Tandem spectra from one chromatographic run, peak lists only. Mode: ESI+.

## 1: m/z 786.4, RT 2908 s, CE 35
- 306.2, int 3
- 450.3, int 11
- 451.3, int 13
- 466.2, int 7
- 467.3, int 6
- 468.3, int 98
- 469.3, int 100
- 470.3, int 21
- 769.4, int 11
- 770.4, int 3

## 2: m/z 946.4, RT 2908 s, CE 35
- 540.3, int 7
- 626.3, int 7
- 731.4, int 14
- 757.3, int 31
- 789.3, int 20
- 878.4, int 17
- 896.4, int 10
- 910.3, int 41
- 914.3, int 100
- 928.3, int 24

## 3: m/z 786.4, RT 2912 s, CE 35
- 306.2, int 3
- 432.3, int 2
- 450.3, int 17
- 466.3, int 7
- 468.2, int 100
- 624.4, int 1
- 768.4, int 8

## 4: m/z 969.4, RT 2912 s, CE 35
- 757.2, int 29
- 775.2, int 29
- 789.3, int 17
- 796.3, int 6
- 807.4, int 20
- 814.2, int 11
- 846.2, int 11
- 919.3, int 60
- 937.3, int 100
- 951.2, int 42

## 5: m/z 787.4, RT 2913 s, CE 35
- 306.2, int 3
- 432.3, int 1
- 450.2, int 14
- 451.3, int 2
- 466.3, int 7
- 468.2, int 100
- 469.2, int 15
- 624.4, int 1
- 768.4, int 6
- 769.4, int 2

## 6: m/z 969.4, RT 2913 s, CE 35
- 757.3, int 28
- 775.3, int 25
- 789.2, int 16
- 807.2, int 22
- 814.3, int 10
- 846.2, int 10
- 919.3, int 55
- 937.3, int 100
- 938.3, int 16
- 951.2, int 43

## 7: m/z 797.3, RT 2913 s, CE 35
- 404.3, int 16
- 615.5, int 27
- 634.5, int 52
- 635.4, int 100
- 643.3, int 25
- 769.2, int 21
- 778.1, int 20
- 779.0, int 18
- 779.8, int 23
- 782.7, int 30

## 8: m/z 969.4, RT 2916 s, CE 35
- 757.3, int 32
- 774.8, int 7
- 775.4, int 25
- 789.3, int 15
- 807.3, int 21
- 814.2, int 11
- 846.3, int 9
- 919.3, int 60
- 937.3, int 100
- 951.2, int 46

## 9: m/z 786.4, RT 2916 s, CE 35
- 306.2, int 2
- 432.3, int 1
- 450.2, int 13
- 451.3, int 2
- 466.3, int 7
- 468.2, int 100
- 469.2, int 14
- 624.3, int 1
- 768.3, int 6
- 769.4, int 2

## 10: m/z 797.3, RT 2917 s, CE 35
- 431.0, int 23
- 482.4, int 18
- 555.0, int 20
- 570.2, int 26
- 617.5, int 30
- 634.2, int 58
- 635.1, int 100
- 651.2, int 17
- 751.5, int 16
- 769.3, int 25

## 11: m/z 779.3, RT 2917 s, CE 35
- 257.0, int 25
- 535.0, int 35
- 559.2, int 48
- 564.4, int 81
- 625.4, int 22
- 645.2, int 33
- 705.3, int 26
- 723.6, int 100
- 760.7, int 27
- 779.3, int 73

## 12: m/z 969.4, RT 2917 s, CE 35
- 757.3, int 31
- 775.3, int 31
- 776.3, int 20
- 807.3, int 22
- 919.3, int 59
- 920.3, int 39
- 937.3, int 100
- 938.3, int 68
- 951.3, int 41
- 952.3, int 32

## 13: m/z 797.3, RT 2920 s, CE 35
- 484.5, int 44
- 619.4, int 33
- 634.6, int 34
- 635.4, int 53
- 708.9, int 65
- 727.4, int 37
- 753.5, int 38
- 766.6, int 41
- 778.4, int 100
- 779.6, int 51

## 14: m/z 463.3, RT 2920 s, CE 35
- 189.1, int 11
- 227.1, int 18
- 255.2, int 68
- 265.2, int 13
- 273.1, int 9
- 283.2, int 92
- 301.1, int 84
- 409.2, int 13
- 427.3, int 22
- 445.3, int 100

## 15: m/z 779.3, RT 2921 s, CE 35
- 330.4, int 17
- 426.4, int 19
- 473.3, int 23
- 615.2, int 42
- 632.8, int 39
- 742.5, int 20
- 747.1, int 24
- 752.7, int 100
- 753.5, int 27
- 761.4, int 27

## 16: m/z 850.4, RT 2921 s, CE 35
- 301.5, int 10
- 356.1, int 57
- 412.9, int 12
- 422.2, int 15
- 509.3, int 27
- 627.2, int 16
- 629.3, int 22
- 688.2, int 22
- 832.3, int 100

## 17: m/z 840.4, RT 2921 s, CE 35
- 580.3, int 83
- 679.3, int 16
- 684.9, int 32
- 808.3, int 39
- 823.2, int 100

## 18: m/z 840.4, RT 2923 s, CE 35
- 726.7, int 26
- 778.9, int 55
- 793.2, int 100
- 804.4, int 46
- 808.2, int 15

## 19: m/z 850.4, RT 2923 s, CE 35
- 305.3, int 100
- 422.3, int 32
- 658.5, int 26
- 670.1, int 50
- 757.2, int 27
- 779.5, int 27
- 790.8, int 27
- 806.3, int 29
- 819.3, int 32
- 850.6, int 39

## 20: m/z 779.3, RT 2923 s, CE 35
- 287.1, int 31
- 429.4, int 32
- 563.3, int 33
- 580.1, int 39
- 617.3, int 45
- 653.4, int 29
- 689.2, int 65
- 743.6, int 44
- 760.2, int 35
- 761.3, int 100

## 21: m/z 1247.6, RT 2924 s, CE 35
- 482.4, int 53
- 818.8, int 28
- 966.0, int 56
- 1101.6, int 64
- 1104.1, int 100
- 1186.7, int 11
- 1211.8, int 26
- 1247.5, int 36

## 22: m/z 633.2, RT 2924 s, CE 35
- 243.1, int 21
- 283.2, int 22
- 299.3, int 25
- 432.3, int 43
- 433.3, int 26
- 487.6, int 38
- 574.0, int 28
- 592.5, int 35
- 615.2, int 100
- 617.1, int 70

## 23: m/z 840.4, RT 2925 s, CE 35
- 653.0, int 97
- 660.4, int 56
- 678.1, int 37
- 779.6, int 46
- 822.8, int 40
- 824.5, int 100

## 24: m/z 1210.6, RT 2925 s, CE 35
- 450.2, int 29
- 466.1, int 5
- 468.2, int 100
- 596.3, int 7
- 614.4, int 15
- 902.3, int 6
- 922.3, int 5
- 1048.5, int 21
- 1064.4, int 32
- 1192.5, int 9

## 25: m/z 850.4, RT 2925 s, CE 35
- 380.1, int 70
- 422.2, int 92
- 568.6, int 34
- 587.9, int 60
- 682.3, int 67
- 693.2, int 96
- 791.6, int 37
- 793.5, int 100
- 804.3, int 44
- 832.3, int 63

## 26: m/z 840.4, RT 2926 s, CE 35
- 486.7, int 88
- 497.3, int 85
- 651.3, int 38
- 678.7, int 61
- 680.8, int 73
- 724.8, int 41
- 725.8, int 79
- 792.0, int 100
- 803.7, int 39
- 823.6, int 66

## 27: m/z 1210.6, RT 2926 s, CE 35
- 450.2, int 36
- 468.2, int 100
- 469.2, int 10
- 596.2, int 10
- 614.3, int 17
- 1048.5, int 21
- 1049.5, int 7
- 1064.4, int 32
- 1065.5, int 8
- 1192.5, int 9

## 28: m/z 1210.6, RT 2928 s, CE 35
- 450.2, int 34
- 468.3, int 100
- 596.2, int 8
- 614.3, int 19
- 902.4, int 6
- 904.4, int 4
- 922.4, int 4
- 1048.5, int 25
- 1064.4, int 29
- 1192.5, int 14

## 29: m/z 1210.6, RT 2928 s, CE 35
- 450.2, int 33
- 468.2, int 100
- 469.3, int 13
- 596.3, int 10
- 614.2, int 17
- 1048.6, int 14
- 1049.5, int 6
- 1064.4, int 22
- 1065.5, int 10
- 1192.4, int 11

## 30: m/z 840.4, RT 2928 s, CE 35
- 433.4, int 24
- 462.7, int 32
- 586.8, int 79
- 649.2, int 43
- 680.5, int 28
- 713.3, int 65
- 726.6, int 100
- 782.8, int 40
- 816.5, int 30
- 840.5, int 27

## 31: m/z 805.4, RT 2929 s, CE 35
- 304.1, int 11
- 557.7, int 15
- 580.2, int 24
- 611.4, int 28
- 630.5, int 18
- 643.1, int 27
- 755.0, int 15
- 773.3, int 100
- 787.3, int 19
- 805.7, int 15

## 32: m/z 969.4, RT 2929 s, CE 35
- 757.6, int 26
- 758.4, int 36
- 776.3, int 43
- 807.8, int 21
- 808.4, int 46
- 815.2, int 20
- 920.3, int 63
- 937.2, int 20
- 938.3, int 100
- 952.3, int 56

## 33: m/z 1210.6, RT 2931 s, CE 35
- 450.2, int 44
- 468.2, int 100
- 596.3, int 12
- 614.3, int 23
- 902.4, int 6
- 922.3, int 7
- 1046.5, int 7
- 1048.6, int 20
- 1064.4, int 36
- 1192.5, int 12

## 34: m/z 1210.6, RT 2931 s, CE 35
- 450.2, int 44
- 451.3, int 6
- 468.2, int 100
- 469.2, int 8
- 596.3, int 9
- 614.3, int 20
- 1048.5, int 19
- 1064.4, int 29
- 1065.4, int 5
- 1192.5, int 11

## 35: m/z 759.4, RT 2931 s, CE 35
- 286.9, int 56
- 305.1, int 47
- 597.2, int 41
- 615.4, int 41
- 699.4, int 35
- 721.6, int 41
- 727.5, int 74
- 729.0, int 48
- 730.9, int 36
- 741.3, int 100

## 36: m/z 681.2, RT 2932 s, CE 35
- 258.0, int 3
- 286.0, int 9
- 301.1, int 100
- 433.2, int 1
- 463.0, int 5
- 505.1, int 4
- 531.2, int 2
- 549.1, int 44
- 595.1, int 7
- 663.2, int 1

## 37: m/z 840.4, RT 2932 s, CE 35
- 255.1, int 32
- 339.3, int 48
- 583.3, int 35
- 652.3, int 47
- 658.0, int 100
- 708.4, int 41
- 726.3, int 100
- 763.6, int 62
- 791.7, int 53
- 823.2, int 49

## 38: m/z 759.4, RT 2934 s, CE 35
- 287.2, int 71
- 433.3, int 64
- 449.2, int 47
- 450.8, int 89
- 596.9, int 60
- 613.3, int 76
- 655.0, int 48
- 697.5, int 100
- 699.2, int 45
- 741.6, int 49

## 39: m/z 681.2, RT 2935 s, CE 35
- 258.1, int 2
- 286.0, int 9
- 301.1, int 100
- 343.1, int 1
- 433.2, int 2
- 463.1, int 4
- 505.2, int 4
- 531.2, int 2
- 549.1, int 48
- 595.1, int 7

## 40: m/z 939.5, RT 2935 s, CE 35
- 595.1, int 20
- 793.5, int 9
- 809.3, int 19
- 824.5, int 9
- 836.7, int 38
- 907.4, int 100
- 921.2, int 23

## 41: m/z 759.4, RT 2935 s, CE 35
- 217.2, int 32
- 305.2, int 39
- 463.5, int 39
- 595.2, int 100
- 614.5, int 55
- 670.4, int 33
- 706.4, int 32
- 716.6, int 35
- 742.1, int 52
- 744.1, int 31

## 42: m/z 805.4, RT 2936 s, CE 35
- 309.2, int 9
- 602.2, int 7
- 611.3, int 33
- 643.3, int 72
- 654.5, int 8
- 744.8, int 9
- 755.5, int 11
- 760.4, int 12
- 770.5, int 7
- 773.3, int 100

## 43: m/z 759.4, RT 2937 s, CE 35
- 301.2, int 32
- 433.2, int 100
- 467.1, int 65
- 613.2, int 83
- 614.1, int 30
- 674.3, int 39
- 709.4, int 33
- 726.8, int 65
- 727.5, int 50
- 741.3, int 73

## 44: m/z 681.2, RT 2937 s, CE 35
- 258.0, int 2
- 286.1, int 9
- 301.1, int 100
- 433.2, int 2
- 463.2, int 5
- 505.1, int 4
- 531.2, int 1
- 549.1, int 47
- 595.0, int 8
- 636.9, int 1

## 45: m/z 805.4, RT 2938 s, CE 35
- 277.2, int 5
- 598.4, int 6
- 611.1, int 28
- 622.3, int 4
- 641.5, int 5
- 642.4, int 6
- 643.2, int 31
- 682.4, int 11
- 773.2, int 100
- 787.4, int 7

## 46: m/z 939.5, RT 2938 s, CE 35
- 317.2, int 20
- 414.2, int 40
- 614.5, int 45
- 775.7, int 25
- 810.5, int 19
- 863.6, int 31
- 893.6, int 40
- 907.3, int 100

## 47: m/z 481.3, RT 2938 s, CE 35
- 191.2, int 23
- 205.2, int 11
- 255.2, int 13
- 273.2, int 16
- 283.2, int 55
- 301.2, int 34
- 319.2, int 10
- 427.3, int 8
- 445.2, int 46
- 463.2, int 100

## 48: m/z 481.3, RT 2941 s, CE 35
- 191.0, int 22
- 205.1, int 10
- 255.3, int 14
- 273.2, int 17
- 283.1, int 42
- 301.2, int 41
- 319.1, int 6
- 427.3, int 10
- 445.2, int 42
- 463.2, int 100

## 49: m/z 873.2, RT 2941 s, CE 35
- 287.1, int 71
- 321.2, int 5
- 339.1, int 3
- 449.1, int 8
- 535.1, int 100
- 554.3, int 8
- 587.1, int 4
- 625.2, int 4
- 667.0, int 8
- 786.9, int 3

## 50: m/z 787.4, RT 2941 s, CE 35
- 288.1, int 8
- 306.2, int 24
- 450.2, int 24
- 451.3, int 4
- 466.3, int 5
- 468.2, int 100
- 469.3, int 17
- 650.2, int 4
- 768.4, int 15
- 769.5, int 5

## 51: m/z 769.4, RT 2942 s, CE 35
- 255.1, int 19
- 281.1, int 15
- 283.3, int 35
- 301.2, int 22
- 445.3, int 100
- 571.3, int 29
- 589.2, int 15
- 607.3, int 96
- 750.5, int 78
- 751.5, int 51

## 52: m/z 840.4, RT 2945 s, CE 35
- 391.3, int 100
- 489.7, int 37
- 654.2, int 37
- 679.5, int 28
- 727.3, int 24
- 814.7, int 88
- 822.5, int 26

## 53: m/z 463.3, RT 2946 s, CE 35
- 159.0, int 8
- 189.2, int 7
- 199.2, int 7
- 227.1, int 20
- 255.2, int 66
- 265.3, int 14
- 283.1, int 81
- 301.2, int 68
- 427.3, int 16
- 445.2, int 100

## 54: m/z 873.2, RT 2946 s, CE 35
- 287.1, int 75
- 321.0, int 4
- 449.1, int 9
- 535.1, int 100
- 554.2, int 4
- 587.0, int 3
- 625.2, int 4
- 667.0, int 6
- 719.1, int 3
- 786.9, int 4

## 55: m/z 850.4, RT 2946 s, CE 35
- 422.4, int 100
- 433.5, int 29
- 518.5, int 47
- 529.1, int 18
- 588.4, int 20
- 652.4, int 44
- 654.2, int 76
- 675.8, int 56
- 818.0, int 21
- 832.6, int 81

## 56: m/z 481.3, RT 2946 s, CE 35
- 191.1, int 21
- 205.1, int 14
- 255.3, int 12
- 273.1, int 12
- 283.2, int 55
- 301.1, int 27
- 319.2, int 9
- 427.4, int 7
- 445.3, int 34
- 463.2, int 100

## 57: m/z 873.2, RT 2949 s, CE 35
- 287.0, int 71
- 321.2, int 4
- 329.2, int 3
- 449.1, int 7
- 491.2, int 3
- 535.1, int 100
- 587.1, int 3
- 625.2, int 4
- 667.1, int 5
- 787.0, int 3

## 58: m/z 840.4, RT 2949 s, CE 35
- 463.4, int 29
- 504.3, int 26
- 548.4, int 34
- 574.1, int 14
- 582.5, int 57
- 597.6, int 19
- 622.1, int 100
- 734.5, int 41
- 812.5, int 20
- 825.7, int 37

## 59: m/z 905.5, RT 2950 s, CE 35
- 545.4, int 18
- 581.1, int 25
- 639.3, int 100
- 641.2, int 39
- 682.9, int 23
- 743.3, int 15
- 749.1, int 19
- 765.6, int 25
- 873.6, int 59
- 887.4, int 52

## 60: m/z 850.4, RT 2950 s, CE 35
- 342.4, int 46
- 376.0, int 48
- 588.4, int 47
- 613.4, int 61
- 654.2, int 47
- 655.6, int 44
- 727.1, int 41
- 814.0, int 56
- 832.1, int 100
- 840.3, int 41

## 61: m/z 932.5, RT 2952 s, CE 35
- 306.2, int 3
- 432.2, int 2
- 450.2, int 14
- 466.3, int 6
- 468.2, int 100
- 608.3, int 1
- 612.3, int 6
- 630.3, int 13
- 770.4, int 54
- 914.4, int 3

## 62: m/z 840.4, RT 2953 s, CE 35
- 357.3, int 19
- 382.2, int 19
- 434.4, int 27
- 537.5, int 42
- 606.0, int 44
- 612.8, int 88
- 648.2, int 91
- 677.0, int 40
- 771.3, int 100
- 804.3, int 27

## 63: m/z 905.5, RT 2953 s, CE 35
- 563.7, int 48
- 585.5, int 40
- 626.5, int 63
- 639.4, int 64
- 669.4, int 100
- 775.5, int 78
- 873.5, int 39
- 887.6, int 65

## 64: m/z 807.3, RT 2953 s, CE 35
- 634.2, int 1
- 666.2, int 8
- 757.3, int 2
- 775.3, int 100
- 789.3, int 2

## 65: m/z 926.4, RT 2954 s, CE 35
- 461.2, int 19
- 503.0, int 100
- 564.1, int 46
- 603.4, int 18
- 781.4, int 44
- 798.5, int 16
- 813.8, int 16
- 833.5, int 36
- 880.6, int 47

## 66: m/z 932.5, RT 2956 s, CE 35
- 306.2, int 3
- 450.2, int 13
- 466.3, int 8
- 468.2, int 100
- 608.4, int 1
- 612.3, int 6
- 630.3, int 14
- 752.5, int 1
- 770.4, int 55
- 914.5, int 3

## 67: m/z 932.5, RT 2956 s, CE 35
- 306.2, int 4
- 450.3, int 13
- 466.3, int 7
- 468.3, int 100
- 469.3, int 16
- 612.3, int 6
- 630.3, int 17
- 631.3, int 4
- 770.4, int 52
- 771.4, int 18

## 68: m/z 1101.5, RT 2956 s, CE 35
- 558.2, int 6
- 639.3, int 17
- 791.6, int 12
- 873.5, int 36
- 928.1, int 28
- 997.6, int 10
- 1046.2, int 7
- 1047.2, int 100
- 1067.9, int 27
- 1083.4, int 38

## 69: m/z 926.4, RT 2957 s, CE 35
- 627.4, int 79
- 638.4, int 70
- 694.2, int 23
- 699.6, int 55
- 774.5, int 59
- 801.3, int 100
- 890.5, int 73

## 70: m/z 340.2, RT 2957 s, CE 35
- 167.9, int 24
- 180.0, int 36
- 186.1, int 18
- 221.1, int 12
- 248.2, int 13
- 254.1, int 27
- 276.2, int 14
- 294.2, int 100
- 304.2, int 14
- 322.1, int 64

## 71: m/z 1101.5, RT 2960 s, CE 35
- 777.7, int 48
- 858.2, int 100
- 932.4, int 49
- 1070.2, int 27

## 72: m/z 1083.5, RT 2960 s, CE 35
- 613.2, int 100
- 964.3, int 16
- 1055.5, int 26

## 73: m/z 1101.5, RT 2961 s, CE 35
- 429.0, int 65
- 917.1, int 86
- 950.7, int 100
- 1058.5, int 64
- 1070.2, int 49

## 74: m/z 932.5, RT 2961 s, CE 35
- 306.2, int 3
- 450.2, int 15
- 466.3, int 7
- 468.2, int 100
- 608.3, int 2
- 612.3, int 6
- 628.4, int 1
- 630.3, int 16
- 770.4, int 56
- 914.5, int 3

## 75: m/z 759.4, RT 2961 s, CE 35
- 255.4, int 40
- 395.2, int 52
- 397.3, int 32
- 417.3, int 33
- 605.7, int 34
- 613.2, int 100
- 614.4, int 31
- 669.1, int 48
- 692.5, int 43
- 715.5, int 74

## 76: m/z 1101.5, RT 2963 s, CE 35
- 538.4, int 64
- 758.5, int 100
- 888.4, int 46
- 1054.3, int 15

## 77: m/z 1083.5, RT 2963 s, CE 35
- 468.1, int 40
- 938.2, int 100

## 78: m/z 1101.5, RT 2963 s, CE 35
- 532.6, int 100
- 539.3, int 68
- 836.3, int 37
- 896.0, int 34
- 1084.3, int 40

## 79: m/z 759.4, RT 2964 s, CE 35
- 433.0, int 22
- 464.2, int 24
- 563.3, int 49
- 580.5, int 47
- 597.5, int 26
- 613.3, int 34
- 669.0, int 27
- 715.3, int 100
- 716.6, int 28
- 741.1, int 23

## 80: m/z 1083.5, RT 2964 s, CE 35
- 433.4, int 53
- 469.3, int 24
- 687.5, int 47
- 922.2, int 21
- 931.6, int 21
- 939.4, int 71
- 1044.2, int 100
- 1067.2, int 40
- 1069.0, int 38
- 1072.7, int 64

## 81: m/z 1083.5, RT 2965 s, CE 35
- 595.4, int 100
- 754.3, int 81
- 902.5, int 48
- 937.6, int 81
- 1023.6, int 54
- 1051.2, int 43

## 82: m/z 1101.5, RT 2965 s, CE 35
- 563.1, int 42
- 739.1, int 54
- 1000.1, int 41
- 1070.3, int 100
- 1084.6, int 85

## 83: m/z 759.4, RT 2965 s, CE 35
- 271.4, int 29
- 451.3, int 46
- 580.2, int 52
- 613.1, int 100
- 669.1, int 37
- 677.9, int 28
- 687.4, int 30
- 715.2, int 83
- 730.6, int 31
- 741.0, int 30

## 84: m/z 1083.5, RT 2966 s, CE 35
- 823.7, int 100
- 839.7, int 23
- 962.5, int 34
- 994.9, int 92
- 1049.8, int 35
- 1052.8, int 22
- 1083.9, int 53

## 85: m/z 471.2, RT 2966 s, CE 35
- 164.8, int 8
- 254.6, int 9
- 271.1, int 6
- 273.0, int 12
- 309.0, int 100
- 325.0, int 22
- 417.1, int 17
- 435.1, int 9
- 452.3, int 6
- 453.3, int 10

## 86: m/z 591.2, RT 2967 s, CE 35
- 270.1, int 72
- 282.2, int 79
- 288.1, int 100
- 325.2, int 81
- 398.2, int 61
- 411.5, int 79
- 445.2, int 74
- 460.4, int 78
- 529.8, int 62
- 573.5, int 58

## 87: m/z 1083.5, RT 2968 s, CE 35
- 518.4, int 20
- 756.9, int 31
- 803.7, int 54
- 822.5, int 20
- 831.5, int 32
- 1025.3, int 68
- 1052.4, int 22
- 1066.4, int 20
- 1083.9, int 100

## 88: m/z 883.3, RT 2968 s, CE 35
- 466.4, int 41
- 582.5, int 11
- 645.7, int 24
- 672.2, int 42
- 732.3, int 13
- 733.5, int 22
- 847.5, int 45
- 864.7, int 100

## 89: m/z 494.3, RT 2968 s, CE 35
- 144.8, int 6
- 153.0, int 7
- 162.9, int 22
- 270.9, int 14
- 279.2, int 8
- 288.9, int 16
- 314.9, int 11
- 324.4, int 15
- 325.0, int 100
- 376.8, int 8

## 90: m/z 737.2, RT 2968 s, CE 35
- 470.1, int 32
- 471.3, int 13
- 488.2, int 13
- 489.3, int 13
- 570.6, int 100
- 574.1, int 9
- 607.0, int 11
- 678.4, int 15
- 718.3, int 25
- 719.4, int 27

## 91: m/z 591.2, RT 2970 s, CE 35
- 288.2, int 100
- 289.0, int 25
- 308.7, int 19
- 339.1, int 17
- 411.7, int 22
- 429.3, int 21
- 434.1, int 16
- 537.1, int 20
- 546.5, int 25
- 573.2, int 38

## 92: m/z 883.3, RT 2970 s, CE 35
- 505.4, int 31
- 542.5, int 39
- 558.5, int 21
- 720.3, int 100
- 760.2, int 85
- 792.3, int 60
- 795.4, int 45
- 851.2, int 27
- 865.4, int 96
- 883.0, int 41

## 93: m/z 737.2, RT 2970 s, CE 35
- 470.3, int 51
- 497.3, int 24
- 498.4, int 22
- 564.8, int 19
- 570.7, int 100
- 599.3, int 22
- 649.7, int 36
- 700.1, int 25
- 718.4, int 80
- 719.4, int 42

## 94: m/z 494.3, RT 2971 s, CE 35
- 145.0, int 8
- 153.0, int 8
- 163.0, int 14
- 271.0, int 11
- 279.1, int 4
- 289.0, int 9
- 297.2, int 5
- 314.5, int 4
- 315.2, int 6
- 325.0, int 100

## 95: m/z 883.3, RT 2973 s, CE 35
- 815.4, int 100
- 846.3, int 51
- 847.4, int 42
- 865.3, int 15

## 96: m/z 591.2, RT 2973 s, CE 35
- 283.1, int 36
- 288.2, int 80
- 308.4, int 37
- 367.4, int 52
- 393.1, int 44
- 429.3, int 35
- 468.1, int 32
- 509.8, int 66
- 572.5, int 75
- 573.1, int 100

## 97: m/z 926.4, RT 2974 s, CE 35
- 781.2, int 67
- 800.6, int 100
- 867.4, int 87
- 908.4, int 79

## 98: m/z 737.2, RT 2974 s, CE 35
- 470.3, int 60
- 489.4, int 31
- 570.3, int 72
- 571.0, int 25
- 574.1, int 54
- 636.9, int 33
- 683.9, int 24
- 718.1, int 100
- 719.1, int 71
- 726.2, int 32

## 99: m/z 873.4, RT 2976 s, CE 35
- 348.2, int 39
- 390.2, int 11
- 392.2, int 100
- 393.2, int 13
- 554.3, int 11
- 710.4, int 16
- 828.4, int 41
- 829.5, int 22
- 854.4, int 18
- 855.3, int 12

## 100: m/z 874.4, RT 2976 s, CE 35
- 287.3, int 17
- 348.2, int 55
- 392.3, int 75
- 393.2, int 68
- 446.4, int 100
- 711.4, int 39
- 829.4, int 71
- 830.5, int 19
- 855.5, int 50
- 856.4, int 45

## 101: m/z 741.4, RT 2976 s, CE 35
- 269.4, int 47
- 287.3, int 42
- 397.3, int 33
- 415.4, int 55
- 577.3, int 31
- 579.2, int 28
- 595.3, int 59
- 687.3, int 34
- 705.4, int 26
- 723.2, int 100

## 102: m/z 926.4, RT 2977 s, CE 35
- 270.2, int 72
- 467.1, int 100
- 579.4, int 60
- 651.1, int 58
- 683.6, int 63
- 715.4, int 97
- 781.5, int 68
- 783.7, int 35
- 881.8, int 69
- 911.1, int 79

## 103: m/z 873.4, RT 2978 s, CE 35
- 287.2, int 8
- 348.2, int 43
- 392.2, int 100
- 393.3, int 13
- 554.4, int 14
- 710.4, int 12
- 828.5, int 37
- 829.4, int 20
- 854.4, int 22
- 855.6, int 13

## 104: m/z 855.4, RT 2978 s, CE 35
- 244.2, int 4
- 288.2, int 4
- 304.3, int 6
- 417.1, int 7
- 531.5, int 4
- 566.4, int 100
- 567.3, int 19
- 592.3, int 13
- 705.4, int 10
- 780.8, int 4

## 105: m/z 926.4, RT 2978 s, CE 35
- 451.2, int 84
- 459.9, int 100
- 477.6, int 61
- 559.3, int 80
- 765.5, int 50
- 778.6, int 50
- 781.6, int 67
- 835.3, int 41
- 895.6, int 40
- 905.3, int 97

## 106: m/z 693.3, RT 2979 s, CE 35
- 255.1, int 29
- 283.2, int 78
- 301.2, int 18
- 427.3, int 29
- 445.3, int 100
- 513.3, int 22
- 531.3, int 45
- 657.4, int 35
- 674.7, int 21
- 675.4, int 39

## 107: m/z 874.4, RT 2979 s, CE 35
- 348.2, int 29
- 349.2, int 22
- 392.3, int 100
- 393.2, int 73
- 446.4, int 16
- 711.3, int 19
- 829.4, int 68
- 830.5, int 32
- 855.2, int 41
- 856.3, int 17

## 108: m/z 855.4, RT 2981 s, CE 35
- 287.1, int 6
- 548.5, int 4
- 566.4, int 100
- 567.4, int 36
- 589.4, int 3
- 592.4, int 15
- 677.6, int 7
- 723.4, int 4
- 836.4, int 4
- 837.5, int 5

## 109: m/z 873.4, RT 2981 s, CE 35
- 348.2, int 48
- 390.1, int 8
- 392.1, int 100
- 393.2, int 32
- 554.4, int 10
- 710.3, int 14
- 828.4, int 24
- 829.5, int 27
- 854.4, int 20
- 855.4, int 23

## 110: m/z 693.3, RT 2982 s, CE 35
- 255.1, int 48
- 265.2, int 24
- 283.2, int 93
- 409.2, int 28
- 427.3, int 28
- 445.2, int 100
- 513.1, int 23
- 531.2, int 48
- 639.1, int 24
- 675.3, int 68

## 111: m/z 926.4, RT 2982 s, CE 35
- 451.1, int 100

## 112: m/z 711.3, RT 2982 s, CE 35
- 255.2, int 29
- 283.2, int 22
- 301.2, int 24
- 445.3, int 63
- 463.3, int 14
- 531.2, int 28
- 549.3, int 15
- 657.2, int 16
- 675.2, int 26
- 693.2, int 100

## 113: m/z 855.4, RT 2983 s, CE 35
- 566.3, int 100
- 567.5, int 47
- 592.4, int 8
- 693.6, int 3
- 705.2, int 4
- 723.3, int 4
- 724.4, int 3
- 834.5, int 4
- 836.0, int 2
- 837.4, int 5

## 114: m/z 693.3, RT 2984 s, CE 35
- 255.2, int 28
- 283.3, int 82
- 301.3, int 21
- 409.3, int 24
- 427.3, int 36
- 445.3, int 100
- 513.2, int 20
- 531.1, int 62
- 657.2, int 45
- 675.3, int 75

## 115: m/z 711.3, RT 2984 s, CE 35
- 281.1, int 13
- 283.2, int 46
- 301.2, int 38
- 427.1, int 17
- 445.3, int 85
- 463.2, int 15
- 531.4, int 18
- 657.1, int 18
- 675.2, int 23
- 693.1, int 100

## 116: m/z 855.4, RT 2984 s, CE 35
- 294.5, int 22
- 445.3, int 36
- 446.3, int 43
- 566.5, int 90
- 567.5, int 23
- 568.5, int 50
- 647.4, int 24
- 658.2, int 21
- 675.3, int 27
- 694.0, int 100

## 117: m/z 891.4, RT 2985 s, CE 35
- 332.3, int 32
- 359.0, int 43
- 646.4, int 32
- 726.9, int 26
- 732.3, int 100
- 787.7, int 27
- 814.5, int 28
- 818.6, int 54
- 855.6, int 39
- 860.5, int 37

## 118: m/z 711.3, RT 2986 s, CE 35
- 255.3, int 14
- 265.1, int 9
- 283.3, int 27
- 301.3, int 12
- 443.5, int 9
- 445.2, int 81
- 463.2, int 17
- 549.4, int 20
- 675.3, int 17
- 693.2, int 100

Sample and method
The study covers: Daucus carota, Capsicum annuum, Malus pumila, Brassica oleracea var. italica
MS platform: LTQ-FT (Thermo Fisher Scientific)
This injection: tissue: fruit; organism: Capsicum annuum; isolate: KDRI2022_SE62_KP009
Study: LC-MS analysis of 15 vegetables and fruits
Accession: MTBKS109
